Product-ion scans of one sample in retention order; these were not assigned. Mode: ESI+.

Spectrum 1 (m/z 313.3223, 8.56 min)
strong (>30%): 268.2643 313.3233

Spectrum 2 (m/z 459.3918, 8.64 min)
strong (>30%): 369.2036 442.3181
medium (5-30%): 326.2534 441.4142
weak (<5%): 102.0600 115.0430 159.0528 242.0077 262.1161 277.3198 295.3633 301.1827 315.1621 321.3691 333.2026 370.1369 378.2647 394.3225 397.4375 400.2160 401.3177 403.2074 427.4810 443.0731 450.3313

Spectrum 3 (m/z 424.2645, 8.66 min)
strong (>30%): 225.1450 301.2133
medium (5-30%): 105.0690 329.2493

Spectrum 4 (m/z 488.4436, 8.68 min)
strong (>30%): 240.2329 241.2363
medium (5-30%): 230.1914 271.2747
weak (<5%): 91.0545 105.0703 143.0859 217.1590 218.1625 231.1940 248.2013 249.2045 272.2790 347.3357 392.7620 426.0108

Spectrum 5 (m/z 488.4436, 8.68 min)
strong (>30%): 240.2154
medium (5-30%): 230.1617 231.1601 241.2057 271.2340 369.2400 470.3786
weak (<5%): 248.1593 249.2155 254.2621 272.2613 347.3380 469.5212 471.2975

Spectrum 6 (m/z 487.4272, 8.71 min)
strong (>30%): 230.2234 240.2258
medium (5-30%): 271.2855 346.3581 469.4038
weak (<5%): 217.1769 248.2093 426.3997 444.3266

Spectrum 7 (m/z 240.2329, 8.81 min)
strong (>30%): 89.1116 100.1316 136.1606 140.1313 150.1852 154.0228 180.1812 198.1148 207.2010 222.1429
medium (5-30%): 90.0982 155.1800 166.1882 205.1531 208.1473

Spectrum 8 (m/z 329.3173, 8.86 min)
strong (>30%): 297.2984

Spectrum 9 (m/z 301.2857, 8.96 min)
strong (>30%): 240.2328 301.2855
weak (<5%): 240.2687

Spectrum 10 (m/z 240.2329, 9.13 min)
strong (>30%): 86.0830 134.1158 150.0904 164.1356 166.1997 222.1248 223.2828
medium (5-30%): 58.0193 141.1692 152.0902 154.9189 181.1322 194.2019 205.0146 207.2379
weak (<5%): 133.0097

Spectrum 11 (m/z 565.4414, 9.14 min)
strong (>30%): 271.2753 295.1736
medium (5-30%): 135.0809 240.2330 277.1634 403.3331 404.3407
weak (<5%): 134.0725 143.1185 164.1077 165.0377 167.0530 179.0533 254.2483 264.1840 269.2590 271.2239 271.2962 277.1911 295.1973

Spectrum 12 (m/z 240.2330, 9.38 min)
strong (>30%): 100.1363 139.1103 152.1679 155.2047 164.1959 178.1130 180.9527 194.1631 198.2300 222.2668 234.0862
medium (5-30%): 115.1063 123.0640 126.1308 127.1338 134.0479 206.1168 212.0195
weak (<5%): 82.9659

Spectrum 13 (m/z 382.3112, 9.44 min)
strong (>30%): 300.2216
medium (5-30%): 255.2476 301.3458 363.3910 364.3658 365.3140
weak (<5%): 91.1151 95.0457 105.1416 117.1441 137.0659 155.1486 159.1270 173.1729 185.0885 200.1398 205.1923 214.2158 219.9454 229.1067 247.2631 265.2603 268.2225 290.2952 298.2037 307.3085 310.3725 320.2924 322.2191 322.8449 324.3914 325.2486 338.2490 341.1086 347.4293 353.9487

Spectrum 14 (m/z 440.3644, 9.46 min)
strong (>30%): 422.4261 423.4179
medium (5-30%): 321.2828 380.4450 382.4522 383.2608 398.1356 399.4632
weak (<5%): 126.0488 129.8568 133.0998 221.0836 232.2451 238.1525 240.2566 249.2730 256.2479 267.2100 270.2388 282.2127 284.3138 296.3593 297.3358 301.2042 307.2067 351.8570 353.7323 355.0184 359.1731 366.2032 374.2821 376.3697 404.7705 408.3362 412.8390

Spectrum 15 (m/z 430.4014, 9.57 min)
strong (>30%): 311.3692 372.4582 412.3051
medium (5-30%): 297.1890 317.2451 341.1684 341.9667 369.2375 370.4569 371.3649 385.3424 413.2967
weak (<5%): 133.0900 174.9229 221.1972 223.1537 248.1925 296.3383 309.3684 310.3113 313.8449 319.0126 320.1045 320.9051 325.3809 332.8375 337.2678 348.3460 368.3441 376.3451 384.6699 392.3169 395.2176 398.3005 402.2400 403.2977

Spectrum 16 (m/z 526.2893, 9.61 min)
strong (>30%): 465.2363 526.2894
medium (5-30%): 167.9802
weak (<5%): 184.0735 185.9911 483.2451 508.2693

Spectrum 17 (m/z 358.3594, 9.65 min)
strong (>30%): 297.3577 339.4045
medium (5-30%): 115.1267 240.2983 298.2275 326.3481 340.3593
weak (<5%): 87.0141 146.1560 147.1110 227.2708 266.2677

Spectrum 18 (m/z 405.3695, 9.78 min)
strong (>30%): 195.1973 271.3264 369.2892 387.3130
medium (5-30%): 103.1037 117.1271 121.0483 133.1664 145.1714 149.0982 177.1780 188.8370 239.0422 250.2641 255.2258 263.1859 309.3528 321.0959 323.1635 327.2913 329.3866 338.3253 341.3675 345.1372 388.4004
weak (<5%): 99.0605 127.1637 181.1512 213.2466 289.1894 301.1026 320.2047 334.2200 363.3325 389.2984 396.3266

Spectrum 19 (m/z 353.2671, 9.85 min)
strong (>30%): 353.2670
weak (<5%): 93.0436 111.1176 123.0422 128.9541 171.1645 200.8802 219.2048 305.0803 328.3895

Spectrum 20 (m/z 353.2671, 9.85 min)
strong (>30%): 335.3735
medium (5-30%): 81.0331 97.1115 114.0642 126.8792 129.0322 135.1790 151.1642 171.0826 174.1304 177.1992 189.2003 205.2635 207.1049 211.2009 227.0832 237.0905 261.2890 267.3043 279.2557 281.2179 292.3387 293.2801 295.3687 317.3623 325.3611
weak (<5%): 99.1230 112.9867 121.1619 125.1068 155.1992 156.0077 161.1981 191.2191 209.1048 257.2763

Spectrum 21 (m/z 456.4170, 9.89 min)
strong (>30%): 374.1533 398.4676 438.4008 439.3861
medium (5-30%): 100.0685 204.1217 229.1418 281.2986 297.2014 309.0450 313.2892 315.0413 323.3664 339.1822 362.4226 371.1002 375.0644 396.3277 399.2132 420.4377
weak (<5%): 134.9905 172.0301 185.1593 199.1369 224.1705 227.1672 232.9360 257.2123 289.1514 293.1626 353.2326 369.3339 380.2765 408.4423 411.7656 428.8655

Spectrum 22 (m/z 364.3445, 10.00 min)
strong (>30%): 290.3187 346.4227
weak (<5%): 103.1360 149.1513 288.7872 347.4040

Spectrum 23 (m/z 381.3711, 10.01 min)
strong (>30%): 107.8565 111.1278 159.1930 161.0185 163.8233 211.0528 252.3154 260.9361 298.7364 310.2758 330.8249 356.1187

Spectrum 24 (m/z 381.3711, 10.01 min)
strong (>30%): 363.2904 364.3536
medium (5-30%): 323.9902 346.3621
weak (<5%): 134.0916 134.8887 177.2018 183.2028 196.8424 201.2199 203.1987 205.0938 209.1836 233.2398 239.2986 241.1873 267.1785 269.2642 271.3177 281.2367 285.2860 296.2182 307.3033 321.3081 322.1953 322.8723 335.1085 345.3945 349.3046 353.4060 366.9319

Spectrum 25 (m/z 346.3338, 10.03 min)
strong (>30%): 254.2823 271.2700 272.2673
medium (5-30%): 121.1508 135.0777 149.0973 253.2510 290.2856 328.3215
weak (<5%): 83.1073 93.1058 96.0966 100.0868 101.1270 107.0943 109.1041 111.0896 112.1336 114.1452 122.1243 123.0974 127.1435 129.0824 130.1145 136.1579 137.1455 143.1643 150.1751 155.1282 157.1836 163.2129 164.1552 169.1494 171.2180 270.3387 327.3521

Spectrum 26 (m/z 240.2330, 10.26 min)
strong (>30%): 126.1552 151.1415 153.1343 179.1184 181.1929 196.2276 222.2106
medium (5-30%): 110.0503 134.0928 173.1805

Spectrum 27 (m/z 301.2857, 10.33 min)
strong (>30%): 240.2327
medium (5-30%): 301.2858

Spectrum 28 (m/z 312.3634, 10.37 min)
strong (>30%): 268.2796 269.2815 283.2682 294.3249
medium (5-30%): 82.0958 230.2194 276.1949 282.3030 295.2915
weak (<5%): 67.0897 83.0775 85.0858 102.0893 115.0896 137.0247 151.1703 183.1243 191.8431 224.2019 234.1804 237.9886 249.0452 252.2276 253.1994 256.1685 257.3116 276.9691 284.3387

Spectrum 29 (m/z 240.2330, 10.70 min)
strong (>30%): 150.1925 155.1192 181.1455 222.2652
medium (5-30%): 67.0306 71.0813 86.1192 125.0871 137.0088 140.1423 151.0517 152.1724 163.8251 166.2065 182.9409 208.1292 212.2209
weak (<5%): 165.0841

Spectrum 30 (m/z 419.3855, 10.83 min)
strong (>30%): 275.2830 285.3438 401.3755
medium (5-30%): 117.1457 127.0728 135.1648 137.1714 149.0353 169.1426 175.1743 177.2215 187.1996 193.2018 197.1682 198.1816 236.8875 263.2273 273.0316 284.7012 293.2594 304.0331 313.3120 333.2198 336.9742 343.3830 358.2813 361.3638 362.8124 375.2090 400.4895 402.4214 403.4001 409.0809
weak (<5%): 159.1138 185.1985 327.3047

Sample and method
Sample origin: Homo sapiens
Instrument: LTQ Orbitrap Velos
Study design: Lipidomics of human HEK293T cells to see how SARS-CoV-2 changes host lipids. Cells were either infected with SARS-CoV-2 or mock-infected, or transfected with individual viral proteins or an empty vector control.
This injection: time: 48 h; strain: HEK293T; material: cells; treatment: viral protein NSP5 C145A mutant plasmid
Data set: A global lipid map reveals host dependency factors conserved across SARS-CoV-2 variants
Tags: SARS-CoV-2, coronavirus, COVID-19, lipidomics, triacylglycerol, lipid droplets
